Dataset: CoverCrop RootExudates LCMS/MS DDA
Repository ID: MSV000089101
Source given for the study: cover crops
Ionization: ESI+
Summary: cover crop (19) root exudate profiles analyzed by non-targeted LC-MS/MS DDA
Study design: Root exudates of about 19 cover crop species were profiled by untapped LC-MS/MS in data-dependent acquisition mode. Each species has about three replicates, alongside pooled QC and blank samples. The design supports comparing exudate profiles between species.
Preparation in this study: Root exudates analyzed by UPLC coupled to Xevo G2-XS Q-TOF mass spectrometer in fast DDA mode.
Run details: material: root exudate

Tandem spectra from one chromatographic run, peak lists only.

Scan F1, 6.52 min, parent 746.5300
233.1344 | 2; 284.2215 | 1; 334.1413 | 1; 352.2076 | 1; 356.1618 | 2; 383.1168 | 1; 433.2492 | 1; 474.2391 | 3; 489.1168 | 1; 501.8309 | 2; 509.3221 | 2; 519.1557 | 2; 545.3874 | 1; 573.4284 | 1; 574.6313 | 1; 587.1752 | 1; 640.8551 | 1; 646.3486 | 1; 682.7421 | 1; 690.2129 | 1; 698.3209 | 1; 706.2180 | 1; 716.7635 | 1; 725.4681 | 2; 729.2581 | 1; 739.1965 | 2; 741.2830 | 1; 746.5410 | 100

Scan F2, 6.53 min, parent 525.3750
100.1136 | 80; 114.0950 | 61; 196.1699 | 70; 199.0705 | 46; 207.0683 | 60; 215.1003 | 44; 229.1706 | 45; 264.1349 | 38; 265.1090 | 52; 265.1245 | 67; 273.2159 | 56; 286.1129 | 49; 296.2388 | 70; 322.2516 | 55; 335.2705 | 49; 341.2557 | 100; 353.2847 | 45; 362.3084 | 45; 381.2064 | 38; 396.3244 | 44; 411.1638 | 53; 425.2257 | 39; 433.3419 | 38; 453.3486 | 43; 466.4044 | 50; 476.1783 | 65; 508.3001 | 45; 516.3929 | 43

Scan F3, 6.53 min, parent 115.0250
61.0044 | 6; 61.0083 | 5; 63.0228 | 5; 74.0160 | 14; 89.0402 | 100; 112.9021 | 6; 113.0389 | 6

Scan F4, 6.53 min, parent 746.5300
112.1142 | 1; 114.0946 | 2; 331.1949 | 1; 370.6803 | 1; 415.2286 | 1; 420.0787 | 1; 452.6597 | 2; 505.2061 | 1; 517.8985 | 1; 554.2238 | 1; 565.3351 | 1; 575.9230 | 2; 579.4763 | 1; 586.2596 | 1; 600.2704 | 1; 614.2166 | 1; 620.2440 | 2; 623.3678 | 2; 632.7614 | 1; 642.1532 | 2; 664.3241 | 1; 675.6937 | 3; 678.3412 | 1; 689.2681 | 2; 706.0093 | 2; 729.1959 | 2; 729.2968 | 2; 746.5404 | 100

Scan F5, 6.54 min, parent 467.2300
114.0938 | 100; 166.1179 | 28; 196.1717 | 34; 196.1837 | 34; 210.1615 | 26; 211.1532 | 23; 226.1565 | 25; 265.1114 | 23; 268.2163 | 34; 276.7281 | 53; 279.2095 | 34; 281.1513 | 29; 294.1885 | 25; 297.1519 | 31; 311.1606 | 27; 331.1634 | 23; 337.0995 | 25; 340.1511 | 30; 347.1219 | 27; 366.7356 | 46; 367.1404 | 32; 407.2127 | 38; 418.3542 | 28; 426.1455 | 24; 435.2390 | 24; 449.1853 | 24; 453.3573 | 34; 458.2477 | 25

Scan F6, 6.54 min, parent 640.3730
114.0907 | 23; 121.0647 | 100; 133.0841 | 87; 133.0945 | 23; 147.0849 | 20; 165.0934 | 49; 177.1167 | 58; 207.0628 | 62; 207.0732 | 46; 209.1210 | 53; 229.0463 | 23; 233.1199 | 36; 251.1328 | 20; 265.1059 | 74; 309.2429 | 21; 313.1017 | 19; 333.0677 | 25; 469.3797 | 19; 536.2986 | 19; 538.7854 | 41; 541.3149 | 35; 549.2783 | 39; 563.2793 | 19; 587.3186 | 18; 603.8010 | 19; 618.4028 | 19; 627.3508 | 20; 640.3767 | 72

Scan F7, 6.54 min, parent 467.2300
95.0532 | 19; 112.1166 | 20; 114.0900 | 51; 121.0687 | 22; 135.0854 | 24; 139.0720 | 19; 166.1320 | 30; 212.1796 | 49; 276.2256 | 23; 285.2487 | 22; 310.9315 | 41; 311.2535 | 26; 315.1833 | 36; 323.2437 | 22; 326.1263 | 23; 332.7699 | 41; 335.1913 | 27; 337.0629 | 25; 367.7943 | 48; 379.2983 | 23; 417.8485 | 20; 432.7229 | 20; 449.2036 | 20; 449.3067 | 22; 449.8657 | 20; 450.2306 | 23; 452.8708 | 32; 467.2262 | 100

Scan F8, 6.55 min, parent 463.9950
100.1121 | 31; 114.0889 | 43; 114.0979 | 98; 144.0963 | 37; 149.0219 | 48; 150.0237 | 35; 165.1247 | 29; 168.1037 | 31; 181.0964 | 25; 199.0553 | 28; 207.0719 | 39; 208.0692 | 35; 209.0653 | 27; 210.1531 | 52; 220.1835 | 34; 228.1643 | 39; 229.0473 | 27; 265.1027 | 43; 266.1111 | 97; 266.2130 | 28; 267.1067 | 60; 267.1195 | 100; 268.1176 | 94; 268.1322 | 26; 322.2654 | 26; 435.3415 | 27; 446.2538 | 28; 447.2213 | 34

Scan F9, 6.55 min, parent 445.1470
83.0876 | 6; 114.0897 | 17; 114.0965 | 7; 127.0418 | 5; 128.0812 | 7; 149.0217 | 8; 155.1156 | 6; 182.1519 | 8; 189.0507 | 5; 194.1313 | 6; 207.0659 | 45; 208.0652 | 13; 221.1166 | 9; 265.1080 | 100; 266.1123 | 19; 291.1182 | 5; 294.0497 | 6; 314.1006 | 6; 317.2568 | 5; 329.1535 | 5; 339.1987 | 5; 345.0717 | 7; 356.1639 | 6; 363.0644 | 8; 364.1983 | 6; 367.1880 | 7; 400.2162 | 5; 416.2188 | 6

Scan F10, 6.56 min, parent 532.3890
100.1124 | 42; 113.1017 | 27; 114.0931 | 100; 155.1330 | 33; 202.1246 | 48; 207.0768 | 27; 209.0903 | 59; 209.1671 | 75; 276.7303 | 41; 280.0943 | 27; 283.2391 | 35; 285.2498 | 68; 294.2681 | 32; 305.1396 | 37; 333.2762 | 30; 340.2621 | 32; 366.7814 | 39; 370.6720 | 35; 379.3069 | 56; 394.8232 | 44; 401.2787 | 54; 411.0402 | 27; 422.3425 | 37; 441.3698 | 30; 466.8806 | 34; 492.2532 | 35; 497.2355 | 27; 515.2552 | 40

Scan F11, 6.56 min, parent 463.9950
100.1144 | 25; 114.0883 | 68; 114.0955 | 41; 136.0468 | 33; 146.1018 | 40; 149.0257 | 34; 166.1212 | 46; 203.1871 | 27; 207.0641 | 45; 208.0680 | 27; 213.1839 | 38; 213.1952 | 36; 215.0631 | 28; 220.1785 | 26; 228.1589 | 27; 229.0445 | 25; 265.1031 | 27; 266.1091 | 100; 267.1140 | 83; 268.1176 | 42; 304.7608 | 33; 309.2517 | 26; 318.1637 | 29; 338.0718 | 26; 357.0747 | 36; 365.0806 | 35; 377.1966 | 25; 436.3443 | 31

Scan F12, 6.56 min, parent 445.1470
114.0908 | 9; 115.1013 | 6; 149.0222 | 6; 159.1271 | 11; 195.1131 | 6; 196.1764 | 10; 207.0658 | 23; 213.0746 | 5; 226.1977 | 6; 265.0985 | 23; 265.1098 | 100; 266.1201 | 12; 272.2055 | 7; 298.0925 | 6; 302.1390 | 5; 304.1816 | 6; 317.1556 | 6; 321.1686 | 6; 323.2368 | 10; 330.1729 | 7; 346.1258 | 5; 359.1763 | 5; 363.1511 | 9; 388.1479 | 5; 397.3097 | 5; 405.1942 | 9; 428.2782 | 5; 439.3703 | 5

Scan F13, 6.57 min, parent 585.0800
149.0201 | 23; 149.0302 | 30; 174.0548 | 34; 207.0815 | 44; 236.1845 | 33; 245.0414 | 45; 265.1121 | 25; 299.1548 | 25; 349.1199 | 31; 379.0424 | 23; 411.0327 | 22; 411.0490 | 23; 413.1263 | 29; 414.8062 | 100; 420.3024 | 66; 455.7581 | 29; 469.0799 | 44; 484.8686 | 29; 486.3175 | 44; 503.2580 | 27; 511.8557 | 28; 539.2589 | 52; 542.2969 | 24; 543.0925 | 28; 567.2256 | 22; 573.8340 | 24; 575.9155 | 29; 576.7821 | 31

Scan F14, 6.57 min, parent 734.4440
89.0601 | 11; 99.0457 | 54; 99.0517 | 18; 99.0777 | 9; 99.0884 | 14; 100.0503 | 11; 114.0986 | 11; 129.0969 | 14; 161.0804 | 14; 177.1208 | 9; 231.1597 | 9; 293.1597 | 9; 307.1772 | 10; 435.2549 | 22; 480.2487 | 26; 535.3765 | 16; 632.1454 | 9; 690.3229 | 13; 698.3352 | 10; 699.2764 | 14; 699.4197 | 9; 713.0398 | 15; 716.3005 | 24; 717.4244 | 100; 717.4507 | 51; 718.4302 | 30; 718.4654 | 10; 734.4373 | 16

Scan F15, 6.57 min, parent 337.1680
81.0766 | 12; 107.0913 | 24; 131.0774 | 16; 163.0717 | 14; 163.1364 | 16; 172.1204 | 20; 173.0847 | 12; 180.0600 | 14; 181.0872 | 20; 182.0959 | 23; 195.0963 | 12; 203.0840 | 12; 221.1154 | 58; 221.1277 | 28; 223.1217 | 12; 247.2345 | 21; 261.1391 | 21; 261.1533 | 28; 262.1548 | 14; 263.1291 | 27; 263.1436 | 21; 279.0778 | 19; 279.1478 | 51; 279.1624 | 100; 281.1220 | 18; 293.1251 | 16; 319.2002 | 19; 320.2975 | 22

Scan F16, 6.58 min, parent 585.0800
114.0960 | 49; 121.1084 | 18; 149.1042 | 18; 177.0650 | 19; 207.0591 | 27; 207.0736 | 21; 219.0957 | 17; 225.9888 | 17; 248.0979 | 20; 265.1063 | 17; 273.1320 | 19; 305.1859 | 21; 353.0080 | 15; 370.3115 | 17; 371.1867 | 16; 411.0363 | 17; 412.0376 | 22; 413.1234 | 33; 413.2657 | 22; 414.1364 | 26; 486.2901 | 17; 493.4313 | 100; 496.2711 | 23; 497.9042 | 19; 523.4123 | 17; 524.2979 | 17; 546.7561 | 21; 568.3795 | 19

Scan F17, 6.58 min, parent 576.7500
89.0627 | 48; 140.0688 | 74; 185.1302 | 65; 196.1671 | 87; 213.1996 | 52; 245.1857 | 81; 247.0638 | 55; 266.1156 | 60; 288.1634 | 49; 353.2949 | 51; 381.3034 | 53; 387.7970 | 49; 396.8145 | 49; 405.6681 | 68; 409.3232 | 71; 430.2121 | 57; 435.3437 | 69; 442.0207 | 58; 442.6912 | 100; 466.3661 | 74; 475.3933 | 58; 487.1249 | 83; 488.8652 | 53; 496.2355 | 55; 503.2524 | 58; 504.2350 | 55; 514.2786 | 48; 531.3189 | 55

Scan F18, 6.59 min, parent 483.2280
114.0910 | 73; 120.0585 | 22; 127.0489 | 22; 132.1053 | 44; 149.0288 | 78; 150.0672 | 25; 205.0805 | 25; 211.0945 | 27; 226.1489 | 23; 245.1584 | 26; 259.0483 | 27; 262.2189 | 40; 294.2550 | 45; 295.0585 | 24; 295.1638 | 37; 302.2564 | 26; 308.1042 | 23; 323.7483 | 28; 340.1753 | 25; 354.1097 | 37; 361.2948 | 26; 395.1874 | 37; 398.2227 | 39; 425.2159 | 29; 447.3302 | 22; 464.3947 | 30; 465.3012 | 32; 483.2330 | 100

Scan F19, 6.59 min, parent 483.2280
100.1119 | 23; 114.0886 | 76; 133.0949 | 20; 149.0256 | 20; 179.0652 | 21; 181.0922 | 27; 181.1338 | 48; 187.1266 | 35; 204.9746 | 26; 205.1239 | 20; 213.0079 | 33; 215.0550 | 32; 265.1011 | 20; 294.1842 | 37; 297.0395 | 21; 299.1257 | 20; 337.1045 | 22; 363.2216 | 21; 373.1877 | 38; 397.3149 | 22; 401.1118 | 33; 403.2740 | 20; 405.0814 | 25; 409.7127 | 22; 424.2898 | 35; 453.2522 | 24; 466.2354 | 35; 483.2328 | 100

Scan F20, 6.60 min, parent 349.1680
81.0024 | 15; 114.0991 | 25; 123.0848 | 28; 123.1159 | 17; 133.1014 | 16; 203.2009 | 22; 204.9773 | 28; 205.1608 | 20; 206.1186 | 28; 207.0670 | 28; 213.0197 | 46; 230.0990 | 34; 233.1254 | 20; 240.1474 | 20; 246.1126 | 18; 247.1478 | 18; 249.1649 | 29; 256.1566 | 15; 261.2493 | 34; 263.1227 | 18; 267.1105 | 16; 276.1721 | 17; 280.8660 | 19; 285.2000 | 30; 291.1511 | 18; 293.0938 | 29; 293.1464 | 23; 349.1701 | 100

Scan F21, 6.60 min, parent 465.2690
114.0959 | 5; 186.1206 | 5; 207.0749 | 5; 266.1115 | 4; 282.2430 | 100; 282.2551 | 26; 283.2432 | 18; 283.2579 | 7; 442.3947 | 8

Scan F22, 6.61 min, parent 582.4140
112.1159 | 34; 114.0926 | 100; 115.0081 | 29; 130.0573 | 39; 135.0038 | 26; 149.0253 | 40; 207.0684 | 96; 210.1476 | 47; 223.1153 | 26; 252.1684 | 32; 296.7502 | 55; 316.2041 | 41; 331.1981 | 35; 339.7515 | 42; 340.2615 | 47; 341.2471 | 58; 341.2662 | 53; 357.1855 | 33; 413.1245 | 50; 414.3313 | 26; 425.3147 | 36; 467.2396 | 71; 473.8792 | 49; 509.4102 | 48; 509.8952 | 37; 510.3946 | 73; 523.4107 | 32; 524.2494 | 27

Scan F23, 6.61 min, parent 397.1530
88.1155 | 22; 100.1113 | 20; 111.0859 | 24; 112.1144 | 31; 114.0907 | 100; 147.0322 | 36; 149.0326 | 28; 151.0860 | 18; 157.1348 | 17; 168.0539 | 19; 205.0976 | 18; 213.1970 | 20; 231.0831 | 35; 233.2145 | 23; 252.1614 | 21; 256.1187 | 27; 257.1630 | 28; 279.2185 | 20; 282.2408 | 18; 284.2507 | 25; 316.2097 | 62; 316.2288 | 39; 327.6978 | 20; 344.3307 | 41; 372.2869 | 20; 378.3166 | 25; 379.0540 | 21; 379.3085 | 18

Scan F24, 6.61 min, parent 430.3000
114.0913 | 13; 143.1070 | 4; 149.0196 | 22; 149.0282 | 24; 167.0319 | 9; 189.0590 | 10; 207.0659 | 100; 265.1091 | 81; 266.1064 | 5; 290.1226 | 5; 305.0916 | 4

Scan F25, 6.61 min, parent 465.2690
97.0988 | 8; 100.0811 | 5; 114.0913 | 14; 149.0214 | 4; 179.0371 | 4; 206.0869 | 4; 207.0649 | 8; 213.1658 | 9; 223.0917 | 6; 266.1076 | 4; 269.2383 | 5; 277.1517 | 8; 282.2429 | 100; 283.2374 | 6; 283.2526 | 7; 321.1302 | 4; 365.0927 | 6; 365.2043 | 7; 378.9171 | 8; 389.1946 | 4; 392.3080 | 4; 419.0739 | 6; 425.1334 | 4

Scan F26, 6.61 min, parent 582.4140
112.1173 | 52; 114.0874 | 40; 114.0957 | 55; 139.0371 | 44; 175.1196 | 40; 207.0656 | 100; 227.1753 | 47; 228.1621 | 76; 266.2151 | 43; 272.2042 | 50; 326.3180 | 36; 339.2347 | 39; 341.2424 | 43; 352.7804 | 65; 353.2778 | 53; 398.3140 | 78; 413.1163 | 41; 424.8236 | 36; 444.3576 | 50; 452.8780 | 43; 480.8563 | 55; 489.4054 | 39; 510.3842 | 59; 517.3896 | 53; 533.1564 | 38; 566.7814 | 39; 573.4225 | 42; 573.4382 | 38

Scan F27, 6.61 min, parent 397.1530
105.0776 | 29; 114.0979 | 100; 117.0674 | 33; 119.0890 | 29; 148.1271 | 33; 163.0810 | 41; 188.0873 | 73; 196.1691 | 37; 204.1443 | 28; 207.0642 | 58; 213.0072 | 63; 213.0212 | 52; 215.2068 | 35; 258.2029 | 49; 259.0941 | 28; 269.0738 | 51; 283.1238 | 39; 314.2769 | 49; 315.2124 | 43; 316.2185 | 35; 333.1712 | 36; 335.2680 | 30; 340.1364 | 55; 357.1577 | 36; 361.2289 | 50; 368.7621 | 33; 372.0840 | 48; 379.2593 | 54

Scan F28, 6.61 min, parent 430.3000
114.0918 | 44; 141.1139 | 7; 149.0229 | 47; 149.0330 | 14; 155.1297 | 10; 167.0313 | 7; 184.1737 | 7; 189.0566 | 15; 190.0611 | 6; 207.0635 | 100; 207.0722 | 40; 208.0706 | 8; 227.1423 | 7; 255.1375 | 7; 265.1050 | 99; 265.1175 | 42; 265.1748 | 9; 270.2136 | 7; 285.0554 | 11; 285.1125 | 7; 285.2717 | 8; 296.2476 | 10; 322.2624 | 12; 332.2354 | 7; 348.1647 | 7; 389.1686 | 9; 389.1869 | 6; 413.2532 | 7

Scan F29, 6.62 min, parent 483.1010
114.0918 | 43; 130.0884 | 19; 149.0245 | 31; 160.1037 | 13; 172.0181 | 16; 182.1526 | 12; 183.1237 | 16; 184.1727 | 17; 190.0675 | 13; 207.0718 | 100; 223.1361 | 13; 229.0455 | 92; 229.0568 | 47; 230.0547 | 17; 237.1216 | 14; 261.1162 | 17; 265.1198 | 41; 273.2525 | 15; 277.0731 | 12; 296.1302 | 23; 325.0989 | 15; 359.3165 | 33; 397.2995 | 14; 400.2080 | 13; 426.1552 | 17; 443.0025 | 14; 459.7990 | 31; 465.3187 | 13

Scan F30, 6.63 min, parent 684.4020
89.0672 | 84; 93.0702 | 21; 121.0644 | 84; 121.0721 | 49; 133.0904 | 98; 146.0795 | 22; 165.0913 | 100; 177.1124 | 32; 207.0655 | 21; 209.1123 | 30; 209.1216 | 43; 211.1474 | 32; 229.0451 | 21; 265.1090 | 54; 349.1617 | 33; 373.1580 | 43; 381.1770 | 52; 396.2418 | 22; 398.1714 | 30; 473.2876 | 31; 480.2159 | 34; 481.1829 | 35; 505.1797 | 29; 517.3687 | 27; 524.1687 | 23; 569.7178 | 26; 604.8104 | 22; 667.4129 | 34

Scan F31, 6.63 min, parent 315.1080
123.0779 | 32; 124.1238 | 30; 127.1188 | 64; 150.0492 | 33; 159.0158 | 51; 163.1559 | 29; 167.1165 | 46; 173.1021 | 47; 176.1176 | 35; 184.1219 | 33; 187.0968 | 35; 187.1155 | 38; 197.0645 | 58; 198.1038 | 38; 199.0111 | 29; 209.1011 | 42; 213.1163 | 32; 232.1207 | 47; 233.1136 | 55; 239.0894 | 55; 239.1416 | 32; 240.0891 | 42; 259.1070 | 35; 275.1567 | 36; 286.2367 | 30; 294.2109 | 33; 297.1262 | 64; 297.1450 | 100

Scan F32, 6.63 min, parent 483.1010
111.0900 | 9; 113.0602 | 8; 114.0922 | 21; 142.1226 | 11; 163.0773 | 13; 165.0954 | 11; 189.0590 | 10; 196.1720 | 15; 198.1545 | 12; 205.0535 | 11; 206.1638 | 9; 207.0658 | 78; 229.0509 | 100; 230.0531 | 10; 245.1640 | 16; 266.2059 | 10; 317.1086 | 11; 322.2523 | 13; 335.1129 | 11; 341.1770 | 9; 346.2441 | 11; 346.2751 | 15; 349.0357 | 11; 361.2982 | 19; 366.1778 | 10; 392.2914 | 12; 437.2051 | 9; 466.1764 | 13

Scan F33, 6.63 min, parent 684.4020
89.0627 | 72; 121.0641 | 79; 132.0755 | 29; 133.0865 | 63; 135.1074 | 27; 138.0716 | 27; 165.0900 | 100; 166.1012 | 36; 177.1127 | 91; 209.1182 | 95; 235.1405 | 46; 255.0286 | 41; 304.1550 | 29; 357.1301 | 87; 385.2246 | 45; 388.1680 | 33; 399.2539 | 34; 415.2735 | 46; 532.3195 | 39; 533.2150 | 32; 558.1347 | 51; 567.2463 | 81; 567.4926 | 46; 572.3055 | 41; 614.0234 | 34; 636.4229 | 41; 667.3942 | 97; 668.3882 | 37

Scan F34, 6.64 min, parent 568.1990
114.0959 | 55; 207.0609 | 37; 207.0743 | 44; 210.1524 | 36; 217.1387 | 27; 228.1584 | 33; 229.0394 | 38; 229.0517 | 91; 229.0724 | 22; 232.0681 | 21; 255.0867 | 23; 266.2257 | 29; 358.2789 | 23; 359.1534 | 32; 359.1751 | 34; 362.1423 | 21; 365.0892 | 36; 397.2983 | 31; 400.6707 | 22; 413.1187 | 100; 421.1520 | 39; 426.2403 | 24; 435.1053 | 35; 438.8455 | 26; 469.1968 | 22; 471.0862 | 23; 496.8585 | 21; 551.2197 | 29

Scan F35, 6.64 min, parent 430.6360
100.1187 | 20; 114.0901 | 46; 115.0990 | 15; 148.1215 | 21; 149.0226 | 31; 167.0342 | 13; 182.1672 | 16; 189.0585 | 14; 196.1685 | 23; 207.0666 | 100; 207.0782 | 21; 212.1752 | 14; 213.2020 | 12; 220.1947 | 16; 227.2030 | 12; 234.0534 | 17; 256.1263 | 17; 265.1103 | 68; 266.1204 | 13; 268.2105 | 23; 277.2310 | 12; 303.0866 | 12; 349.1380 | 13; 375.7385 | 20; 383.1937 | 13; 395.1425 | 21; 396.3321 | 12; 413.2685 | 14

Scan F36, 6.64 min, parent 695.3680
196.1402 | 47; 212.1543 | 84; 265.1074 | 33; 277.0077 | 37; 341.2459 | 43; 342.2564 | 37; 388.2784 | 37; 397.3211 | 39; 421.1801 | 62; 433.7686 | 45; 437.7708 | 33; 445.1684 | 33; 476.7577 | 40; 481.3617 | 57; 515.7088 | 35; 516.9748 | 31; 530.9455 | 51; 538.9080 | 37; 565.2091 | 36; 585.1913 | 45; 588.3829 | 52; 591.4067 | 39; 615.7771 | 59; 636.3206 | 46; 669.2596 | 55; 677.2825 | 48; 678.2988 | 31; 686.5049 | 100

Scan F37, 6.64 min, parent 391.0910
107.0886 | 42; 112.1110 | 37; 114.0907 | 86; 123.1085 | 48; 127.0801 | 46; 132.1069 | 37; 147.1262 | 59; 149.0231 | 84; 164.0666 | 44; 187.1023 | 38; 190.1048 | 64; 190.1536 | 40; 202.1071 | 45; 207.0596 | 78; 237.2048 | 58; 249.1198 | 39; 258.1302 | 51; 259.0950 | 53; 277.1515 | 40; 301.2199 | 52; 326.2786 | 63; 328.2129 | 39; 333.1797 | 100; 349.1489 | 37; 351.0929 | 48; 360.1961 | 43; 363.2305 | 44; 373.1942 | 41

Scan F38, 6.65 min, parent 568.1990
188.1127 | 27; 196.1742 | 23; 207.0631 | 100; 222.9639 | 40; 226.1544 | 26; 229.0411 | 34; 229.0534 | 89; 232.0757 | 48; 248.1796 | 26; 279.0929 | 33; 334.2519 | 27; 355.0764 | 29; 359.1694 | 55; 369.6795 | 39; 403.1154 | 23; 413.1097 | 22; 413.1230 | 66; 413.1470 | 39; 432.1783 | 31; 435.2065 | 25; 449.2121 | 24; 453.1424 | 81; 486.2794 | 23; 494.3427 | 26; 510.3914 | 49; 511.1536 | 37; 539.7952 | 27; 551.2301 | 26

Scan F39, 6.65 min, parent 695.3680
144.1052 | 32; 218.0650 | 29; 228.1645 | 67; 297.2115 | 29; 413.1316 | 40; 429.0849 | 36; 439.1461 | 31; 458.3938 | 30; 484.6582 | 69; 517.1541 | 41; 537.6511 | 33; 573.9362 | 29; 581.0291 | 33; 586.1631 | 32; 594.8367 | 35; 597.1633 | 28; 622.8144 | 35; 622.9691 | 40; 622.9963 | 88; 650.2573 | 40; 653.5040 | 29; 677.2850 | 45; 686.2621 | 30; 686.5042 | 80; 686.9817 | 34; 687.0231 | 100; 689.5129 | 56; 692.2972 | 32

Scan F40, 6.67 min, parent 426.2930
100.1118 | 5; 114.0933 | 15; 202.9633 | 62; 220.9740 | 100

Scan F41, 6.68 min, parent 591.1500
149.0284 | 80; 151.0713 | 92; 173.1384 | 70; 207.0588 | 58; 208.1123 | 77; 209.1520 | 73; 209.1742 | 66; 229.0503 | 85; 230.0918 | 60; 264.1718 | 68; 265.2235 | 52; 294.7144 | 48; 346.2348 | 56; 365.2343 | 47; 385.0892 | 86; 385.2112 | 100; 387.3036 | 68; 426.3533 | 46; 435.8058 | 51; 455.3412 | 48; 462.6965 | 70; 474.8939 | 49; 505.6996 | 46; 538.7049 | 44; 543.4000 | 60; 551.7234 | 58; 573.1826 | 61; 574.3387 | 53

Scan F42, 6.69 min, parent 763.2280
418.9474 | 7; 434.9213 | 100; 435.9233 | 10; 501.0242 | 12; 517.0001 | 35; 518.0026 | 7; 599.0807 | 6

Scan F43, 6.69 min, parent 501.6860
111.0911 | 34; 114.0891 | 77; 114.0953 | 35; 169.9718 | 29; 197.1728 | 33; 213.2073 | 36; 213.9659 | 28; 278.1409 | 24; 279.0917 | 70; 279.1005 | 71; 279.8997 | 55; 295.9339 | 67; 295.9453 | 26; 296.9809 | 31; 297.9369 | 48; 303.2474 | 26; 331.1176 | 85; 338.9843 | 26; 348.1808 | 55; 352.7796 | 30; 355.2285 | 75; 366.1919 | 33; 381.3091 | 26; 402.0966 | 35; 403.0910 | 100; 403.1101 | 36; 403.1277 | 27; 444.1712 | 31

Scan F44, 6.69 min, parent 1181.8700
407.1210 | 12; 423.0829 | 17; 423.1106 | 9; 425.0803 | 11; 769.2576 | 8; 774.7571 | 7; 791.2083 | 9; 791.2455 | 12; 793.2292 | 7; 803.1765 | 11; 803.2120 | 15; 804.1713 | 8; 807.1904 | 9; 941.7365 | 7; 968.9321 | 13; 980.2632 | 8; 991.2700 | 21; 991.7731 | 46; 992.2834 | 100; 992.7653 | 23; 992.8029 | 51; 993.2864 | 51; 993.3325 | 11; 993.7526 | 9; 1168.4323 | 10; 1175.3593 | 37; 1176.3671 | 24; 1177.3901 | 22

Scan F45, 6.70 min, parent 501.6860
100.0509 | 15; 114.0911 | 77; 157.0524 | 18; 169.9831 | 22; 180.1146 | 23; 215.9380 | 17; 228.1603 | 18; 229.1620 | 13; 236.9388 | 13; 251.9427 | 18; 257.2368 | 12; 268.2151 | 36; 276.7359 | 16; 279.0939 | 23; 279.9031 | 29; 295.9371 | 66; 296.9365 | 12; 297.9126 | 13; 297.9367 | 41; 297.9474 | 12; 331.1249 | 47; 380.0311 | 14; 391.2925 | 17; 403.1005 | 100; 409.3271 | 15; 434.3516 | 13; 444.1704 | 13; 484.1998 | 24

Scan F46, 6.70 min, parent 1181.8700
407.1074 | 19; 423.0663 | 12; 423.0827 | 26; 425.0892 | 16; 700.0697 | 28; 748.2564 | 8; 786.9012 | 8; 791.2367 | 36; 801.2023 | 16; 802.2072 | 17; 803.1888 | 20; 805.1996 | 25; 958.2376 | 9; 980.7994 | 9; 991.2934 | 13; 991.7634 | 17; 991.7910 | 40; 992.2880 | 100; 992.7814 | 83; 993.2794 | 43; 993.7723 | 13; 993.8080 | 20; 1093.2358 | 11; 1152.1969 | 13; 1172.3750 | 12; 1175.3253 | 8; 1175.3538 | 22; 1176.3685 | 26

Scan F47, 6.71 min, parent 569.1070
149.0231 | 13; 207.0674 | 26; 229.0462 | 100; 230.0575 | 8; 355.0822 | 6; 395.0703 | 7; 413.1248 | 24; 414.1237 | 8; 435.1072 | 18; 453.1174 | 15

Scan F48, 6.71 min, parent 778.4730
99.0437 | 26; 117.0582 | 8; 133.0833 | 10; 161.0821 | 13; 183.0689 | 6; 207.0643 | 7; 249.1397 | 6; 407.1019 | 7; 434.9161 | 12; 434.9279 | 29; 449.8868 | 100; 450.8916 | 45; 451.8868 | 19; 517.0009 | 23; 531.9612 | 44; 531.9844 | 13; 532.9850 | 25; 599.0734 | 15; 599.0952 | 6; 614.0456 | 6; 615.0519 | 13; 674.4112 | 9; 681.1522 | 11; 761.4510 | 30; 761.4880 | 6; 762.4413 | 8; 762.4762 | 9; 778.4786 | 25

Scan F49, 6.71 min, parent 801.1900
224.1056 | 3; 291.1047 | 3; 407.1010 | 4; 407.1218 | 10; 423.0815 | 5; 438.2343 | 3; 454.8855 | 3; 456.8898 | 4; 472.8644 | 4; 472.8871 | 3; 494.9366 | 2; 536.9922 | 4; 538.9583 | 3; 554.9358 | 3; 554.9622 | 15; 619.0555 | 5; 620.0136 | 2; 620.3815 | 3; 621.0496 | 6; 629.2437 | 3; 637.0343 | 39; 638.0322 | 6; 638.0576 | 3; 639.0432 | 5; 719.1096 | 54; 720.1201 | 17; 783.2772 | 2; 801.1904 | 100

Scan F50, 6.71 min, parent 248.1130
105.0691 | 21; 119.0852 | 20; 123.0796 | 11; 124.0786 | 12; 129.0642 | 8; 129.0706 | 9; 143.0849 | 9; 149.1129 | 10; 156.0810 | 10; 160.1153 | 7; 161.0916 | 9; 161.1008 | 28; 161.1338 | 8; 163.0869 | 8; 165.0763 | 10; 166.1308 | 16; 188.0462 | 8; 193.1800 | 8; 195.1715 | 9; 203.0834 | 8; 207.1130 | 7; 208.0912 | 7; 218.0964 | 11; 219.0948 | 11; 219.1198 | 14; 221.1140 | 8; 231.1021 | 8; 232.1139 | 100

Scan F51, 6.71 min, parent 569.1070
149.0235 | 6; 207.0665 | 32; 208.0728 | 6; 229.0478 | 100; 355.0827 | 8; 395.0716 | 6; 403.0935 | 5; 413.1227 | 25; 435.1105 | 13; 453.1158 | 16
